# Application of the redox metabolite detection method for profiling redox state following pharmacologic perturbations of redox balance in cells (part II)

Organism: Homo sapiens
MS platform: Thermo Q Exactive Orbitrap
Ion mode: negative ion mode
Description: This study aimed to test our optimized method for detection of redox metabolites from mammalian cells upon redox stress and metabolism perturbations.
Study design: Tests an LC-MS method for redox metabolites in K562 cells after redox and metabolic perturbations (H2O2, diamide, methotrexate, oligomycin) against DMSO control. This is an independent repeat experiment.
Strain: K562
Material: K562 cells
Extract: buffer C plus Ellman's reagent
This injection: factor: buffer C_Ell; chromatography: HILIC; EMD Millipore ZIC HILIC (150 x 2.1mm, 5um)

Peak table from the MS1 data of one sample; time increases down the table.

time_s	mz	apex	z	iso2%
634	166.044	6.2e4	-	-
636	308.006	1.2e5	-	-
636	409.960	1.2e5	-	-
636	336.063	6.7e4	-	-
637	288.997	9.3e5	1	-
637	326.989	5.2e5	1	-
637	133.014	3.0e5	-	-
637	135.971	2.0e5	-	-
637	96.966	1.5e5	-	-
637	228.028	1.3e5	-	-
637	405.983	1.2e5	-	-
637	573.968	8.8e4	-	-
637	473.082	7.8e4	1	-
637	185.082	6.2e4	-	-
637	579.964	5.5e4	-	-
638	343.949	6.6e5	1	6
639	489.994	2.2e5	1	-
639	534.805	2.1e5	-	-
639	103.004	1.9e5	-	-
639	475.990	1.7e5	-	-
639	280.036	1.6e5	-	-
639	171.103	1.5e5	-	-
639	296.895	9.6e4	-	-
639	155.000	8.9e4	-	-
639	241.012	8.7e4	-	-
639	154.981	8.6e4	-	-
639	378.013	8.1e4	-	-
639	136.950	7.9e4	-	-
639	654.766	7.5e4	-	-
639	96.995	7.2e4	-	-
639	576.900	7.0e4	-	-
639	519.205	7.0e4	-	-
639	316.910	6.9e4	-	-
639	136.962	6.5e4	-	-
639	245.007	6.3e4	-	-
640	510.861	2.8e5	-	-
640	428.858	6.8e4	-	-
641	390.901	6.6e5	-	-
641	610.803	4.4e5	1	-
641	118.952	2.1e5	-	-
641	630.822	1.9e5	-	-
641	488.878	1.9e5	-	-
641	526.824	1.8e5	-	-
641	478.923	1.4e5	-	-
641	338.990	1.4e5	-	-
641	578.961	1.3e5	-	-
641	250.972	1.1e5	-	-
641	728.799	9.7e4	-	-
641	137.987	7.6e4	-	-
641	586.855	6.7e4	-	-
641	276.980	6.7e4	-	-
641	646.787	6.6e4	-	-
642	608.838	8.3e4	-	-
643	436.829	1.6e5	-	-
643	632.785	1.1e5	-	-
643	169.087	5.6e4	-	-
644	319.038	2.6e5	-	-
644	502.952	1.3e5	1	29
645	89.025	9.8e5	-	-
645	349.023	3.7e5	1	-
645	98.974	3.0e5	-	-
645	80.965	2.6e5	-	-
645	425.039	2.5e5	-	-
645	492.943	1.9e5	1	-
645	176.928	1.5e5	-	-
645	269.027	1.5e5	-	-
645	230.991	1.4e5	-	-
645	294.928	1.3e5	-	-
645	393.013	1.2e5	-	-
645	100.040	9.4e4	-	-
645	414.886	8.7e4	-	-
645	238.977	8.4e4	-	-
645	348.027	8.0e4	-	-
645	364.945	7.7e4	-	-
645	294.083	7.4e4	-	-
645	305.052	6.0e4	-	-
645	427.054	5.8e4	-	-
645	265.148	5.8e4	-	-
646	275.022	6.9e5	1	-
646	319.012	2.4e5	-	-
646	333.028	1.5e5	-	-
646	351.038	1.3e5	-	-
647	434.865	3.8e5	-	-
647	198.918	3.6e5	-	-
647	178.940	3.3e5	-	-
647	174.947	3.1e5	-	-
647	194.937	3.0e5	-	-
647	403.556	2.4e5	2	-
647	401.017	2.4e5	-	-
647	194.939	2.2e5	-	-
647	398.887	2.2e5	-	-
647	423.162	2.1e5	-	-
647	409.147	1.9e5	1	-
647	274.026	1.9e5	-	-
647	387.118	1.7e5	1	-
647	84.009	1.6e5	-	-
647	624.804	1.5e5	-	-
647	72.993	1.5e5	-	-
647	177.041	1.5e5	-	-
647	308.058	1.5e5	-	-
